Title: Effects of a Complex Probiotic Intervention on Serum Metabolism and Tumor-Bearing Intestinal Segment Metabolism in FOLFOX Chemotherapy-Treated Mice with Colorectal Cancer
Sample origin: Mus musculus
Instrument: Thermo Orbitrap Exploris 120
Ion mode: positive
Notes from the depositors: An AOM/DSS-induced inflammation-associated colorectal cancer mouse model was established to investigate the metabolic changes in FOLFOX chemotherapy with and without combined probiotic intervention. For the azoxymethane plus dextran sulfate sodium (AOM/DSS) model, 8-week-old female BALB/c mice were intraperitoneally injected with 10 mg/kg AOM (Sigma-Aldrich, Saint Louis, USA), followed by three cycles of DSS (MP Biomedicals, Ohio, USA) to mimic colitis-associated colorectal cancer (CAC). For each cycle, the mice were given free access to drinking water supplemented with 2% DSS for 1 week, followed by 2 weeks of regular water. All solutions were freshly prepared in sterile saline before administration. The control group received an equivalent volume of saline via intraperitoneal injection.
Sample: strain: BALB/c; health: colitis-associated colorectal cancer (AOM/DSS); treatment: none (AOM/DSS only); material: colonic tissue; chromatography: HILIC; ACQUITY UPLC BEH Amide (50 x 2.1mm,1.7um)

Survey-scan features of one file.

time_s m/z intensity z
18 468.389 1.3e6 -
18 483.249 1.0e6 -
18 491.457 9.9e5 -
18 474.268 9.7e5 -
18 310.221 9.1e5 -
18 540.447 8.4e5 -
18 278.248 8.0e5 -
18 361.273 7.3e5 -
18 258.206 6.8e5 -
18 190.126 5.1e5 -
18 100.076 3.8e5 -
18 351.252 2.0e6 -
18 256.227 1.9e6 -
18 442.337 1.9e6 -
18 337.273 1.8e6 -
18 214.180 1.7e6 -
18 339.289 1.6e6 -
18 354.300 1.6e6 -
18 816.574 1.3e6 -
18 428.322 1.3e6 -
18 86.096 1.3e6 -
18 357.311 1.3e6 -
18 312.253 1.0e6 -
18 369.264 1.0e6 -
18 558.437 1.0e6 -
18 367.247 1.0e6 -
18 350.305 7.8e5 -
18 277.157 7.5e5 -
18 170.117 6.5e5 -
18 368.316 5.1e5 -
18 782.554 3.7e5 -
19 678.479 2.0e6 -
19 288.290 2.0e6 -
19 331.209 2.0e6 -
19 539.350 1.9e6 -
19 348.289 1.6e6 -
19 317.209 1.6e6 -
19 296.206 1.4e6 -
19 324.289 1.4e6 -
19 193.158 1.4e6 -
19 300.290 1.3e6 -
19 175.148 1.3e6 -
19 211.169 1.2e6 -
19 226.180 1.1e6 -
19 423.325 1.0e6 -
19 350.208 1.0e6 -
19 428.285 1.0e6 -
19 292.227 9.9e5 -
19 277.216 9.6e5 -
19 334.235 9.1e5 -
19 394.258 9.1e5 -
19 243.206 8.9e5 -
19 242.211 8.9e5 -
19 391.209 8.7e5 -
19 563.351 8.4e5 -
19 555.323 8.3e5 -
19 109.101 8.3e5 -
19 301.216 8.2e5 -
19 279.180 7.8e5 -
19 263.142 6.8e5 -
19 813.504 5.8e5 -
19 308.222 5.5e5 -
19 227.211 5.3e5 -
19 120.080 5.0e5 -
19 335.221 4.9e5 -
19 174.055 4.8e5 -
19 240.196 4.8e5 -
19 393.261 4.3e5 -
19 349.236 4.2e5 -
19 375.214 3.8e5 -
20 194.115 7.4e5 -
20 347.230 7.3e5 -
20 158.165 7.0e5 -
20 320.256 4.9e5 -
20 111.091 2.1e5 -
20 244.058 7.6e5 -
20 383.220 6.1e5 -
20 212.032 6.0e5 -
20 72.081 5.3e5 -
20 387.250 4.7e5 -
20 252.157 4.1e5 -
20 759.565 3.2e5 -
20 299.225 2.2e5 -
20 112.050 1.8e5 -
20 113.071 1.6e5 -
20 421.304 1.5e5 -
21 114.066 1.6e6 -
21 204.065 1.6e6 1
21 407.194 5.5e5 -
21 190.050 5.4e5 -
21 399.193 3.5e5 -
21 163.086 2.0e5 -
22 189.123 2.0e6 -
22 137.071 4.3e5 -
22 158.117 3.0e5 -
22 175.050 1.9e5 -
22 103.075 1.8e5 -
22 247.053 1.6e5 -
22 233.128 8.1e5 -
22 261.110 7.3e5 -
